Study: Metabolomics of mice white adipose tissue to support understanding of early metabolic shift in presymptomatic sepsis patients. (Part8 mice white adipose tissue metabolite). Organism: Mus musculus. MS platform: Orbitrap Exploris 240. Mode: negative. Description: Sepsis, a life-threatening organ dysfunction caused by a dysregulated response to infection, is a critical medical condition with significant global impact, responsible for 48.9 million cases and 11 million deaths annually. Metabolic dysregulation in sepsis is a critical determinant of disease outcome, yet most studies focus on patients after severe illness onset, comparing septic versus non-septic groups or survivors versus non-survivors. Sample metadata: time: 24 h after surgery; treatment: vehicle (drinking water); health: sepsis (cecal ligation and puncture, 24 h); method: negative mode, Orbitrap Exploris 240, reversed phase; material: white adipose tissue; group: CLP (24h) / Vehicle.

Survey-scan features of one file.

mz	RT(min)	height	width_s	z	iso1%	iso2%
384.874	14.37	4.5e4	57	-	-	-
525.771	14.37	3.5e4	6	-	-	-
189.940	14.37	3.5e4	6	-	-	-
544.819	14.37	3.3e4	22	-	-	-
285.853	14.37	3.1e4	13	-	-	-
306.908	14.38	4.4e4	10	-	-	-
507.876	14.38	4.1e4	19	-	-	-
422.230	14.38	3.6e4	10	-	-	-
462.878	14.39	7.9e4	5	-	-	-
175.961	14.39	6.0e4	7	-	-	-
550.799	14.39	3.8e4	6	-	-	-
398.887	14.39	3.7e4	12	-	-	-
575.125	14.40	7.0e4	12	-	-	-
503.156	14.40	6.0e4	16	-	-	-
294.880	14.40	4.2e4	22	-	-	-
437.814	14.40	4.0e4	11	-	-	-
419.240	14.40	3.9e4	12	-	-	-
189.889	14.40	3.7e4	3	-	-	-
260.981	14.40	3.4e4	6	-	-	-
89.941	14.40	3.4e4	3	-	-	-
535.807	14.40	3.2e4	5	-	-	-
473.191	14.41	6.6e4	11	-	-	-
565.097	14.41	4.7e4	10	-	-	-
251.938	14.41	3.7e4	7	-	-	-
471.200	14.41	3.4e4	11	-	-	-
634.170	14.41	3.3e4	4	-	-	-
669.749	14.43	4.2e4	56	-	-	-
538.186	14.43	3.4e4	9	-	-	-
425.170	14.44	2.1e5	7	1	25	-
402.163	14.44	1.6e5	6	-	-	-
383.189	14.44	1.6e5	9	1	29	-
454.135	14.44	1.5e5	15	-	-	-
450.184	14.44	1.2e5	14	1	32	-
200.859	14.44	1.1e5	3	-	-	-
456.132	14.44	9.8e4	12	-	-	-
440.156	14.44	7.4e4	13	-	-	-
444.106	14.44	7.2e4	14	-	-	-
201.867	14.44	6.6e4	4	-	-	-
446.103	14.44	6.5e4	16	-	-	-
304.915	14.44	6.2e4	14	-	-	-
